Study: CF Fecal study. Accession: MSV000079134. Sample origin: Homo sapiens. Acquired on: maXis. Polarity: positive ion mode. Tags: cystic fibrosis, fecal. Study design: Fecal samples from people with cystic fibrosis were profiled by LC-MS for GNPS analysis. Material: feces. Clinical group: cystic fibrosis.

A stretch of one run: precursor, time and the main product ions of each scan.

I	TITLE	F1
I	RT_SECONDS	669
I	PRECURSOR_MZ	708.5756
m/z|I(rel)
145.0983|0.05
159.1146|0.06
184.0743|0.12
185.0723|0.06
214.1720|0.05
221.1534|0.06
245.1524|0.15
246.1531|0.07
247.1676|0.06
283.2656|0.08
355.2621|1.00
356.2668|0.30
373.2755|0.40
374.2724|0.11
393.2968|0.07
393.3360|0.06
691.5486|0.10
705.5810|0.06

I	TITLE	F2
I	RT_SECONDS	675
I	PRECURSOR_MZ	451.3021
m/z|I(rel)
159.1044|0.05
451.3027|1.00

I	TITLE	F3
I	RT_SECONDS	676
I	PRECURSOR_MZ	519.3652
m/z|I(rel)
270.2806|0.08
326.2876|0.08
516.4993|0.06
517.3852|0.11
519.3654|1.00

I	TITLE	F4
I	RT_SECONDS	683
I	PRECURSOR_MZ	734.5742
m/z|I(rel)
124.9999|0.03
184.0734|1.00
185.0750|0.07
264.2674|0.15
265.2548|0.08
272.2583|0.05
282.2788|0.26
283.2817|0.07
300.2890|0.13
536.5007|0.06
554.5152|0.12
555.5178|0.06
572.5257|0.84
573.5277|0.32
574.5247|0.05
730.5356|0.03
731.5399|0.08
734.5681|0.30

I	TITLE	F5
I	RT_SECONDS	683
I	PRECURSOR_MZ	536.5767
m/z|I(rel)
242.2433|0.10
250.2561|0.05
264.2703|0.11
265.2754|0.08
270.3138|0.09
271.2595|0.09
272.2604|0.05
282.2791|0.12
283.2816|0.06
284.2917|0.23
298.3109|0.08
520.5125|0.09
522.5218|0.31
536.5790|1.00

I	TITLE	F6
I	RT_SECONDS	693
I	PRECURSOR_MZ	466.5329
m/z|I(rel)
465.3289|0.05
466.4014|0.05
466.4486|0.08
466.5342|1.00

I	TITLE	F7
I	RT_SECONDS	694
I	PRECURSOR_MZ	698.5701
m/z|I(rel)
145.0986|0.04
177.1255|0.05
184.0730|0.04
262.2542|0.08
264.2685|0.05
306.2790|1.00
307.2819|0.24
321.2581|0.08
324.2875|0.26
325.2934|0.06
339.2682|0.12
340.2722|0.06
414.3004|0.07
518.4911|0.06
662.5479|0.06
663.5487|0.05
680.5565|0.31
681.5681|0.09

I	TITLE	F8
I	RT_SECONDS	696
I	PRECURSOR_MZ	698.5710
m/z|I(rel)
133.0991|0.07
159.1149|0.06
161.1330|0.05
177.1248|0.04
262.2544|0.09
306.2793|1.00
307.2808|0.22
321.2570|0.06
324.2894|0.20
325.2917|0.07
339.2679|0.11
383.3248|0.04
662.5534|0.10
663.5531|0.08
680.5583|0.31
681.5637|0.10
682.5654|0.04
698.5788|0.05

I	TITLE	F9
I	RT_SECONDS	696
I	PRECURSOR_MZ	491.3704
m/z|I(rel)
203.1441|0.07
489.8074|0.07
491.3705|1.00

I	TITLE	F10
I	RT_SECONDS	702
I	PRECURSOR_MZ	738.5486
m/z|I(rel)
125.0011|0.08
149.1305|0.08
164.0091|0.08
184.0727|0.94
185.0774|0.11
277.2131|0.10
295.2418|0.08
313.1794|0.09
319.2211|0.08
412.2930|0.10
414.2984|0.07
415.3006|0.13
627.4696|0.08
734.5623|0.14
735.5670|0.17
735.6525|0.07
736.4493|0.07
738.5489|1.00

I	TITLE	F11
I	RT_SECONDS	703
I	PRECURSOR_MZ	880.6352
m/z|I(rel)
254.2464|0.07
266.2831|0.14
272.2554|0.12
284.2942|0.22
285.2942|0.07
302.3020|0.03
305.9821|0.14
520.5100|0.06
538.5189|0.70
539.5244|0.21
539.5902|0.04
540.5171|0.10
556.5284|1.00
557.5325|0.41
558.5376|0.09
561.3509|0.04
718.5867|0.04
880.6340|0.05

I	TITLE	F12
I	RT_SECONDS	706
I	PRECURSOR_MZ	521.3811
m/z|I(rel)
185.1511|0.02
225.1077|0.03
270.3134|0.02
518.4273|0.02
519.5241|0.02
521.3812|1.00

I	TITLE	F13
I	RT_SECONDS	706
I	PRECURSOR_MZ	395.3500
m/z|I(rel)
331.1758|0.04
393.2950|0.09
395.3485|1.00

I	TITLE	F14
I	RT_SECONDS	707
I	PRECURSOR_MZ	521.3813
m/z|I(rel)
125.0706|0.04
135.1147|0.04
225.1155|0.05
270.3153|0.08
281.2549|0.04
421.3289|0.11
422.3294|0.07
519.4018|0.06
521.3820|1.00

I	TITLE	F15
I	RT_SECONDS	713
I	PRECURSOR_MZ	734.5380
m/z|I(rel)
124.0928|0.05
184.0733|0.91
185.0748|0.10
186.0882|0.05
379.2588|0.04
380.3165|0.06
414.2983|0.08
415.3026|0.09
436.2761|0.07
454.2918|0.76
455.2957|0.26
570.5451|0.04
571.5464|0.06
695.5487|0.05
731.5673|0.04
732.5258|0.05
732.5916|0.12
734.5368|1.00

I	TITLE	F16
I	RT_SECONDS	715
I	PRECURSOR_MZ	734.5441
m/z|I(rel)
144.0764|0.08
149.1329|0.09
161.1339|0.08
184.0727|1.00
185.0802|0.07
277.2156|0.06
295.2235|0.06
298.3114|0.05
313.2751|0.07
351.2372|0.05
436.2784|0.06
454.2932|0.14
455.2832|0.07
570.5477|0.09
730.5352|0.11
731.5314|0.05

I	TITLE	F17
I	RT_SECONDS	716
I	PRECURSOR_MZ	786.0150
m/z|I(rel)
146.9801|0.06
175.1320|0.08
184.0737|1.00
185.0768|0.08
203.1234|0.07
258.1604|0.08
287.6835|0.06
293.1380|0.08
319.2096|0.04
359.2032|0.05
599.5001|0.06
782.5675|0.16
783.0402|0.09
783.5616|0.16
783.7159|0.04
784.0382|0.05
786.0175|0.15

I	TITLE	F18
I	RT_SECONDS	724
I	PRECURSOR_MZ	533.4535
m/z|I(rel)
226.1059|0.14
284.2934|0.55
285.2899|0.11
480.5811|0.07
516.4856|0.13
530.5275|0.22
531.3091|0.08
531.3871|0.11
531.5265|0.40
533.4563|1.00

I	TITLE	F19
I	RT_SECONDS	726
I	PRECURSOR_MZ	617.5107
m/z|I(rel)
173.1329|0.06
206.1356|0.04
335.2590|0.04
583.4716|0.05
585.4684|0.04
614.4856|0.06
615.4991|0.08
617.5110|1.00

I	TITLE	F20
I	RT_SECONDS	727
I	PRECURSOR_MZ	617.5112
m/z|I(rel)
139.1128|0.05
291.2336|0.09
293.2469|0.06
323.2916|0.06
335.2602|0.17
615.4099|0.05
615.4894|0.10
617.5101|1.00

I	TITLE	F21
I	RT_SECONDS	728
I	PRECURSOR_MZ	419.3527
m/z|I(rel)
125.0577|0.11
141.0521|0.13
153.0542|0.96
154.0573|0.06
155.0564|0.07
417.2404|0.08
419.3523|1.00

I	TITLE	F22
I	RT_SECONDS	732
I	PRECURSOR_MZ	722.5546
m/z|I(rel)
101.0700|0.03
121.0985|0.02
157.1243|0.02
175.1304|0.02
184.0700|0.03
215.1713|0.02
266.2837|0.03
361.2748|0.04
362.2790|0.03
364.2627|0.06
429.2889|0.02
542.4976|0.02
583.5170|0.03
651.5295|0.03
719.4785|0.02
719.5620|0.02
720.5466|0.02
722.5531|1.00

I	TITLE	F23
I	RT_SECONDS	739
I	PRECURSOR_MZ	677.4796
m/z|I(rel)
101.0695|0.06
163.1160|0.07
189.1637|0.07
200.1201|0.08
268.2610|0.05
279.2328|0.05
293.2512|0.10
311.2610|0.09
333.2430|0.14
537.4854|0.26
538.4877|0.05
539.4907|0.05
607.4608|0.05
663.4556|0.12
664.4496|0.06
674.5369|0.10
675.4484|0.07
677.4768|1.00

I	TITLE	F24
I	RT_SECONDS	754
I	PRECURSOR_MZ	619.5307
m/z|I(rel)
298.2830|0.01
299.2847|0.01
319.2603|0.01
321.2417|0.01
323.2560|0.16
324.2579|0.03
617.5125|0.03
619.5300|1.00

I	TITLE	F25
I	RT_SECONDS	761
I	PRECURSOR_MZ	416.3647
m/z|I(rel)
111.0421|0.06
135.0804|0.06
149.0566|0.06
150.0678|0.17
151.0754|0.88
152.0800|0.11
153.0874|0.05
163.1423|0.04
173.0977|0.05
176.0791|0.05
177.0922|0.04
180.1063|0.04
191.1075|0.26
192.1059|0.06
416.3634|1.00

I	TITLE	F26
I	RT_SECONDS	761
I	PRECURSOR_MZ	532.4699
m/z|I(rel)
282.2776|0.09
532.4688|1.00

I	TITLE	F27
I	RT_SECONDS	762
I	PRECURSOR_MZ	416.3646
m/z|I(rel)
105.0662|0.03
107.0504|0.04
122.0714|0.05
123.0798|0.06
137.0620|0.05
150.0677|0.17
151.0750|0.94
152.0799|0.14
153.0842|0.03
163.1112|0.03
164.0798|0.06
173.0959|0.04
176.0810|0.03
177.0899|0.03
191.1073|0.18
192.1102|0.03
205.1204|0.05
416.3644|1.00

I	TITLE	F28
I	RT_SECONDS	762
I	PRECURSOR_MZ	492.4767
m/z|I(rel)
224.2313|0.22
236.2392|0.17
264.2672|1.00
270.3158|0.32
492.4726|0.73

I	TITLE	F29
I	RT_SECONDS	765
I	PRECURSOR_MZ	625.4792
m/z|I(rel)
189.1225|0.07
260.2085|0.05
261.1451|0.08
275.1578|0.12
282.2814|0.05
293.2518|0.08
299.1540|0.05
331.2190|0.14
355.2612|0.09
360.2458|0.05
415.2832|0.04
558.4689|0.04
587.5030|0.05
589.5169|0.07
622.0236|0.05
622.5558|0.08
623.4665|0.50
625.4797|1.00

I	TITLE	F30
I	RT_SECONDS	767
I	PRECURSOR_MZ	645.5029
m/z|I(rel)
147.1103|0.10
177.1639|0.06
347.2104|0.11
576.4943|0.13
577.4927|0.05
578.5102|0.31
579.5167|0.15
580.5142|0.07
642.4931|0.15
643.3585|0.07
643.4166|0.05
643.4888|1.00
645.5049|0.57
